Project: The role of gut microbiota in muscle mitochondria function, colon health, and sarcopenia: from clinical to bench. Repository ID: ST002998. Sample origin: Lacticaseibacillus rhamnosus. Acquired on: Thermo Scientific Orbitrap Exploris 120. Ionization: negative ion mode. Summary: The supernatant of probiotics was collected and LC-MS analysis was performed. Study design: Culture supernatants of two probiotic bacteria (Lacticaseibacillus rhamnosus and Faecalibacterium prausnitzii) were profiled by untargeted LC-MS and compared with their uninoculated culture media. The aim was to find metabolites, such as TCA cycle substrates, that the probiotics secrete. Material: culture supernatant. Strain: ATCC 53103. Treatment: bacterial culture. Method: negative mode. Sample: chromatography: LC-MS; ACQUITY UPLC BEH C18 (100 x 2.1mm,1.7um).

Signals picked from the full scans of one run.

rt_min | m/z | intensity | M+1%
3.97 | 324.5 | 1.3e5 | -
3.97 | 223.0 | 1.1e5 | -
3.97 | 590.3 | 1.1e5 | -
3.97 | 438.2 | 1.1e5 | -
3.97 | 679.3 | 1.0e5 | -
3.97 | 510.7 | 1.0e5 | -
3.97 | 733.3 | 7.2e4 | -
3.97 | 768.4 | 7.2e4 | -
3.97 | 515.2 | 6.2e4 | -
3.97 | 213.1 | 3.9e4 | -
3.97 | 187.1 | 3.7e4 | -
3.98 | 262.1 | 2.6e5 | -
3.98 | 718.4 | 2.3e5 | -
3.98 | 377.1 | 2.2e5 | -
3.98 | 149.0 | 2.2e5 | -
3.98 | 671.3 | 2.1e5 | -
3.98 | 386.0 | 1.7e5 | -
3.98 | 784.4 | 1.6e5 | 68
3.98 | 473.2 | 1.2e5 | -
3.98 | 358.7 | 1.2e5 | -
3.98 | 637.3 | 1.2e5 | -
3.98 | 509.2 | 1.0e5 | -
3.98 | 687.8 | 9.7e4 | -
3.98 | 596.3 | 9.3e4 | -
3.98 | 591.2 | 7.9e4 | -
3.98 | 269.2 | 7.6e4 | -
3.98 | 498.8 | 7.3e4 | -
3.98 | 590.8 | 6.9e4 | -
3.98 | 769.4 | 6.2e4 | -
3.98 | 856.4 | 4.0e4 | -
3.98 | 957.4 | 3.9e4 | -
3.98 | 492.2 | 3.2e4 | -
3.99 | 629.3 | 1.0e6 | -
3.99 | 727.3 | 6.1e5 | -
3.99 | 314.1 | 5.9e5 | -
3.99 | 580.3 | 5.8e5 | 27
3.99 | 295.1 | 4.3e5 | -
3.99 | 459.2 | 3.2e5 | -
3.99 | 347.1 | 3.1e5 | -
3.99 | 682.3 | 2.4e5 | -
3.99 | 185.1 | 2.4e5 | -
3.99 | 371.1 | 2.2e5 | -
3.99 | 429.1 | 1.7e5 | -
3.99 | 668.3 | 1.6e5 | -
3.99 | 662.8 | 1.5e5 | -
3.99 | 645.3 | 1.3e5 | -
3.99 | 485.2 | 1.1e5 | -
3.99 | 122.0 | 8.0e4 | -
4.00 | 336.1 | 9.3e5 | 13
4.00 | 616.3 | 9.0e5 | 35
4.00 | 243.1 | 8.0e5 | -
4.00 | 334.1 | 4.0e5 | -
4.00 | 272.1 | 3.8e5 | -
4.00 | 299.1 | 3.7e5 | -
4.00 | 210.1 | 3.4e5 | -
4.00 | 204.1 | 2.9e5 | -
4.00 | 343.1 | 2.6e5 | -
4.00 | 549.3 | 2.3e5 | -
4.00 | 688.3 | 2.3e5 | -
4.00 | 264.1 | 1.9e5 | -
4.00 | 91.0 | 1.9e5 | -
4.00 | 851.9 | 1.5e5 | -
4.00 | 851.4 | 1.4e5 | -
4.00 | 450.2 | 1.4e5 | -
4.00 | 511.7 | 9.6e4 | -
4.00 | 297.2 | 8.4e4 | -
4.00 | 745.3 | 7.3e4 | -
4.00 | 569.2 | 7.0e4 | -
4.00 | 867.4 | 6.7e4 | -
4.00 | 702.3 | 6.6e4 | -
4.00 | 364.1 | 6.3e4 | -
4.00 | 398.2 | 4.7e4 | -
4.01 | 418.2 | 9.0e5 | -
4.01 | 542.8 | 7.8e5 | 22
4.01 | 766.3 | 6.3e5 | 34
4.01 | 543.3 | 5.5e5 | -
4.01 | 766.8 | 4.7e5 | -
4.01 | 499.2 | 4.3e5 | -
4.01 | 270.1 | 4.2e5 | -
4.01 | 175.0 | 3.0e5 | -
4.01 | 402.2 | 2.6e5 | -
4.01 | 556.2 | 2.5e5 | -
4.01 | 211.0 | 2.3e5 | -
4.01 | 318.1 | 2.3e5 | -
4.01 | 460.2 | 2.1e5 | -
4.01 | 110.0 | 2.0e5 | -
4.01 | 434.2 | 1.9e5 | -
4.01 | 459.1 | 1.9e5 | -
4.01 | 689.3 | 1.6e5 | 56
4.01 | 477.2 | 1.6e5 | -
4.01 | 1086.5 | 1.4e5 | 56
4.01 | 933.4 | 1.4e5 | 58
4.01 | 512.2 | 1.3e5 | -
4.01 | 358.1 | 1.2e5 | -
4.01 | 825.4 | 1.0e5 | -
4.01 | 484.2 | 9.3e4 | -
4.01 | 162.0 | 7.3e4 | -
4.01 | 327.1 | 7.0e4 | -
4.01 | 674.3 | 6.2e4 | -
4.01 | 667.4 | 5.5e4 | -
4.01 | 522.2 | 4.1e4 | -
4.01 | 498.2 | 3.6e4 | -
4.03 | 361.1 | 1.4e6 | 15
4.03 | 489.2 | 9.0e5 | 20
4.03 | 529.2 | 8.9e5 | 24
4.03 | 887.4 | 7.6e5 | 15
4.03 | 886.9 | 7.0e5 | 62
4.03 | 445.2 | 6.5e5 | -
4.03 | 391.1 | 6.0e5 | -
4.03 | 258.0 | 5.6e5 | -
4.03 | 316.1 | 5.5e5 | -
4.03 | 448.7 | 3.7e5 | 18
4.03 | 610.3 | 3.0e5 | -
4.03 | 394.2 | 2.8e5 | 43
4.03 | 472.2 | 2.6e5 | -
4.03 | 790.4 | 2.1e5 | 16
4.03 | 898.4 | 2.0e5 | 57
4.03 | 632.1 | 1.8e5 | -
4.03 | 426.7 | 1.7e5 | -
4.03 | 697.3 | 1.7e5 | 54
4.03 | 395.2 | 1.4e5 | -
4.03 | 365.1 | 1.3e5 | -
4.03 | 479.7 | 1.3e5 | -
4.03 | 519.2 | 1.2e5 | -
4.03 | 554.3 | 1.0e5 | -
4.03 | 746.3 | 8.4e4 | -
4.03 | 649.3 | 8.2e4 | -
4.03 | 734.4 | 7.4e4 | -
4.03 | 95.0 | 7.3e4 | -
4.03 | 1046.5 | 6.5e4 | -
4.03 | 194.0 | 4.8e4 | -
4.04 | 713.8 | 1.1e6 | 34
4.04 | 387.2 | 9.9e5 | -
4.04 | 374.2 | 5.5e5 | -
4.04 | 244.1 | 5.3e5 | -
4.04 | 202.0 | 3.7e5 | -
4.04 | 586.3 | 3.6e5 | -
4.04 | 417.2 | 2.9e5 | -
4.04 | 804.4 | 2.5e5 | -
4.04 | 721.3 | 2.3e5 | -
4.04 | 721.8 | 2.2e5 | -
4.04 | 440.1 | 2.2e5 | -
4.04 | 729.8 | 2.1e5 | -
4.04 | 349.2 | 2.0e5 | -
4.04 | 759.4 | 1.9e5 | -
4.04 | 427.1 | 1.8e5 | -
4.04 | 789.4 | 1.6e5 | -
4.04 | 279.1 | 1.6e5 | -
4.04 | 730.4 | 1.6e5 | -
4.04 | 710.8 | 1.6e5 | -
4.04 | 339.0 | 1.5e5 | -
4.04 | 789.9 | 1.4e5 | 38
4.04 | 386.7 | 1.2e5 | -
4.04 | 356.1 | 7.3e4 | -
4.04 | 647.8 | 5.3e4 | -
4.04 | 140.0 | 5.3e4 | -
4.04 | 558.2 | 4.7e4 | -
4.04 | 531.7 | 4.6e4 | -
4.05 | 315.1 | 1.0e6 | -
4.05 | 257.1 | 1.0e6 | -
4.05 | 357.1 | 8.3e5 | -
4.05 | 714.3 | 8.3e5 | 17
4.05 | 649.8 | 8.2e5 | -
4.05 | 754.3 | 7.6e5 | 38
4.05 | 650.3 | 5.6e5 | -
4.05 | 444.2 | 5.5e5 | -
4.05 | 626.3 | 5.4e5 | -
4.05 | 352.1 | 3.3e5 | 35
4.05 | 774.3 | 3.3e5 | 43
4.05 | 852.4 | 3.0e5 | 38
4.05 | 707.8 | 2.8e5 | -
4.05 | 283.3 | 2.7e5 | -
4.05 | 431.2 | 2.5e5 | -
4.05 | 273.1 | 2.2e5 | -
4.05 | 708.3 | 1.9e5 | -
4.05 | 759.9 | 1.5e5 | -
4.05 | 580.8 | 1.3e5 | -
4.05 | 546.2 | 1.2e5 | -
4.05 | 369.0 | 1.2e5 | -
4.05 | 697.8 | 1.1e5 | -
4.05 | 525.2 | 7.2e4 | -
4.05 | 564.2 | 6.9e4 | -
4.05 | 480.2 | 6.5e4 | -
4.05 | 411.1 | 6.0e4 | -
4.06 | 260.1 | 1.5e6 | 12
4.06 | 428.2 | 7.2e5 | -
4.06 | 416.1 | 6.4e5 | -
4.06 | 300.1 | 6.2e5 | -
4.06 | 229.1 | 5.7e5 | -
4.06 | 242.1 | 5.6e5 | -
4.06 | 171.0 | 5.2e5 | -
4.06 | 219.1 | 4.1e5 | -
4.06 | 186.0 | 3.9e5 | -
4.06 | 728.3 | 3.8e5 | 37
4.06 | 904.4 | 3.7e5 | 48
4.06 | 559.2 | 3.5e5 | -
4.06 | 399.1 | 3.4e5 | 20
4.06 | 360.1 | 2.6e5 | -
4.06 | 303.1 | 2.2e5 | -
4.06 | 1147.5 | 1.7e5 | 56
4.06 | 906.4 | 1.7e5 | 43
4.06 | 419.2 | 1.4e5 | -
4.06 | 812.4 | 1.3e5 | -
4.06 | 811.4 | 1.3e5 | -
4.06 | 619.3 | 1.0e5 | -
4.06 | 412.2 | 9.2e4 | -
4.06 | 704.3 | 7.7e4 | -
4.06 | 579.2 | 7.5e4 | -
4.06 | 127.1 | 7.5e4 | -
4.06 | 574.8 | 5.4e4 | -
4.06 | 495.1 | 5.2e4 | -
4.06 | 622.3 | 3.4e4 | -
4.07 | 643.2 | 9.9e5 | 30
4.07 | 388.2 | 6.3e5 | -
4.07 | 286.1 | 5.3e5 | 13
4.07 | 565.2 | 4.4e5 | -
4.07 | 284.1 | 4.1e5 | 17
4.07 | 225.1 | 3.7e5 | -
4.07 | 835.4 | 3.4e5 | 54
4.07 | 565.7 | 2.6e5 | -
4.07 | 632.3 | 2.5e5 | -
4.07 | 781.4 | 2.5e5 | 44
4.07 | 404.2 | 2.4e5 | -
4.07 | 449.2 | 2.3e5 | -
4.07 | 215.1 | 2.1e5 | -
4.07 | 475.2 | 2.1e5 | -
4.07 | 753.3 | 2.0e5 | -
4.07 | 330.1 | 1.8e5 | -
4.07 | 184.1 | 1.2e5 | -
4.07 | 481.2 | 1.1e5 | -
4.07 | 533.2 | 1.0e5 | -
4.07 | 413.2 | 9.2e4 | -
4.07 | 470.7 | 8.6e4 | -
4.07 | 547.3 | 8.2e4 | -
4.07 | 645.8 | 7.4e4 | -
4.07 | 834.9 | 7.0e4 | -
4.07 | 751.3 | 6.9e4 | -
4.07 | 584.3 | 3.9e4 | -
4.08 | 379.1 | 5.9e5 | -
4.08 | 414.1 | 5.5e5 | -
4.08 | 373.1 | 5.4e5 | -
4.08 | 188.0 | 5.0e5 | -
4.08 | 602.2 | 3.9e5 | -
4.08 | 461.2 | 3.8e5 | -
4.08 | 670.8 | 3.1e5 | 29
4.08 | 526.3 | 2.7e5 | -
4.08 | 738.4 | 2.3e5 | -
4.08 | 669.3 | 2.1e5 | -
4.08 | 329.1 | 2.1e5 | -
4.08 | 413.1 | 2.0e5 | -
4.08 | 671.3 | 1.8e5 | -
4.08 | 289.1 | 1.7e5 | -
4.08 | 920.4 | 1.3e5 | 40
4.08 | 593.8 | 1.2e5 | -
4.08 | 332.1 | 1.2e5 | -
4.08 | 575.2 | 1.0e5 | 59
4.08 | 578.3 | 7.6e4 | -
4.08 | 863.4 | 5.8e4 | -
4.09 | 246.1 | 8.7e5 | 10
4.09 | 676.3 | 6.6e5 | 39
4.09 | 651.3 | 3.5e5 | -
4.09 | 630.3 | 3.2e5 | 37
4.09 | 421.0 | 3.1e5 | -
4.09 | 313.1 | 2.3e5 | -
4.09 | 210.1 | 1.4e5 | 26
4.09 | 438.1 | 1.1e5 | -
4.09 | 762.3 | 1.0e5 | -
4.09 | 251.1 | 8.7e4 | -
4.09 | 870.4 | 7.4e4 | -
4.09 | 816.4 | 7.1e4 | -
4.09 | 736.3 | 6.6e4 | -
4.11 | 216.9 | 1.1e6 | -
4.11 | 420.7 | 3.2e5 | -
4.11 | 501.2 | 2.2e5 | -
4.11 | 314.6 | 1.7e5 | -
4.11 | 252.9 | 1.7e5 | -
4.11 | 894.3 | 1.2e5 | -
4.11 | 577.8 | 1.1e5 | -
4.11 | 653.3 | 1.1e5 | -
4.11 | 398.1 | 1.1e5 | -
4.11 | 749.3 | 9.6e4 | -
4.11 | 842.4 | 9.2e4 | -
4.11 | 397.7 | 8.5e4 | -
4.11 | 284.3 | 6.5e4 | -
4.11 | 815.9 | 6.2e4 | -
4.12 | 189.1 | 1.2e6 | -
4.12 | 174.9 | 9.5e5 | -
4.12 | 256.1 | 3.5e5 | -
4.12 | 771.8 | 2.8e5 | 38
4.12 | 796.3 | 2.8e5 | 31
4.12 | 772.3 | 2.5e5 | -
4.12 | 800.3 | 2.2e5 | 48
4.12 | 462.2 | 2.0e5 | -
4.12 | 715.9 | 1.8e5 | 38
4.12 | 410.1 | 1.3e5 | -
4.12 | 686.3 | 1.1e5 | -
4.12 | 613.3 | 1.1e5 | -
4.12 | 336.9 | 9.0e4 | -
4.12 | 664.3 | 6.5e4 | -
4.12 | 153.1 | 4.5e4 | -
4.13 | 556.2 | 6.8e5 | 32
4.13 | 598.3 | 4.9e5 | 23
4.13 | 722.4 | 4.3e5 | 28
4.13 | 566.3 | 4.1e5 | 26
4.13 | 762.4 | 3.2e5 | 28
4.13 | 722.9 | 2.9e5 | -
4.13 | 371.2 | 2.4e5 | -
4.13 | 515.2 | 2.4e5 | 32
4.13 | 582.3 | 2.2e5 | 21
4.13 | 670.2 | 2.1e5 | -
4.13 | 830.4 | 1.3e5 | 34
4.13 | 654.2 | 1.1e5 | -
4.13 | 716.4 | 1.0e5 | -
4.13 | 830.9 | 9.3e4 | -
4.13 | 731.3 | 8.6e4 | -
4.13 | 968.4 | 8.3e4 | -
4.13 | 420.1 | 7.0e4 | -
4.13 | 469.2 | 6.8e4 | -
4.13 | 967.9 | 6.3e4 | -
4.13 | 731.8 | 6.1e4 | -
4.13 | 488.7 | 4.8e4 | -
4.13 | 553.2 | 4.7e4 | -
4.14 | 347.1 | 1.0e6 | 12
4.14 | 694.3 | 7.1e5 | 35
4.14 | 392.1 | 5.8e5 | 22
4.14 | 269.0 | 3.6e5 | -
4.14 | 207.0 | 2.8e5 | -
4.14 | 346.1 | 2.8e5 | -
4.14 | 298.0 | 2.4e5 | -
4.14 | 455.7 | 2.0e5 | -
4.14 | 718.3 | 1.8e5 | -
4.14 | 429.1 | 1.7e5 | -
4.14 | 705.8 | 1.6e5 | 39
4.14 | 378.1 | 1.5e5 | -
4.14 | 706.3 | 1.5e5 | -
4.14 | 443.1 | 1.4e5 | -
4.14 | 718.8 | 1.3e5 | -
4.14 | 384.2 | 1.3e5 | -
4.14 | 489.2 | 1.1e5 | -
4.14 | 507.2 | 1.1e5 | -
4.14 | 792.3 | 9.9e4 | -
4.14 | 456.2 | 9.6e4 | -
4.14 | 867.5 | 7.3e4 | -
4.14 | 825.4 | 5.8e4 | -
4.14 | 912.4 | 5.5e4 | -
4.14 | 424.1 | 4.7e4 | -
4.15 | 444.2 | 7.2e5 | -
4.15 | 327.1 | 6.8e5 | 16
4.15 | 475.2 | 4.5e5 | 24
4.15 | 336.1 | 4.5e5 | -
4.15 | 209.0 | 4.4e5 | -
4.15 | 502.2 | 3.5e5 | -
4.15 | 623.8 | 3.3e5 | -
4.15 | 237.0 | 2.8e5 | -
4.15 | 377.1 | 2.7e5 | -
4.15 | 624.3 | 2.5e5 | -
4.15 | 426.6 | 2.3e5 | -
4.15 | 473.1 | 2.1e5 | -
4.15 | 331.1 | 2.0e5 | -
4.15 | 438.2 | 1.9e5 | 26
4.15 | 657.8 | 1.8e5 | -
4.15 | 550.2 | 1.8e5 | -
4.15 | 216.0 | 1.6e5 | -
4.15 | 842.9 | 1.6e5 | 44
4.15 | 458.1 | 1.4e5 | -
4.15 | 1062.5 | 1.3e5 | 44
4.15 | 441.2 | 1.2e5 | -
4.15 | 790.9 | 1.2e5 | -
4.15 | 217.1 | 1.1e5 | -
4.15 | 427.1 | 9.1e4 | -
4.15 | 465.2 | 8.8e4 | -
4.15 | 233.1 | 8.0e4 | -
4.15 | 788.4 | 7.3e4 | -
4.15 | 794.8 | 7.2e4 | -
4.15 | 795.3 | 6.5e4 | -
4.15 | 761.3 | 6.4e4 | -
4.15 | 757.3 | 5.7e4 | -
4.15 | 458.6 | 5.7e4 | -
4.15 | 109.0 | 5.6e4 | -
4.15 | 487.2 | 5.6e4 | -
4.15 | 267.1 | 4.8e4 | -
4.15 | 726.3 | 4.3e4 | -
4.15 | 510.2 | 4.2e4 | -
4.15 | 271.2 | 4.0e4 | -
4.16 | 171.0 | 1.2e6 | -
4.16 | 352.1 | 1.0e6 | -
4.16 | 436.2 | 6.0e5 | 22
4.16 | 409.1 | 5.6e5 | -
4.16 | 176.1 | 3.2e5 | -
4.16 | 628.3 | 2.8e5 | -
4.16 | 770.9 | 2.2e5 | -
4.16 | 159.0 | 2.2e5 | -
4.16 | 657.3 | 2.1e5 | -
4.16 | 195.1 | 1.8e5 | -
4.16 | 771.4 | 1.6e5 | -
4.16 | 843.4 | 1.3e5 | -
4.16 | 536.2 | 1.2e5 | -
4.16 | 759.3 | 1.1e5 | -
4.16 | 759.8 | 1.1e5 | -
4.16 | 399.7 | 1.1e5 | -
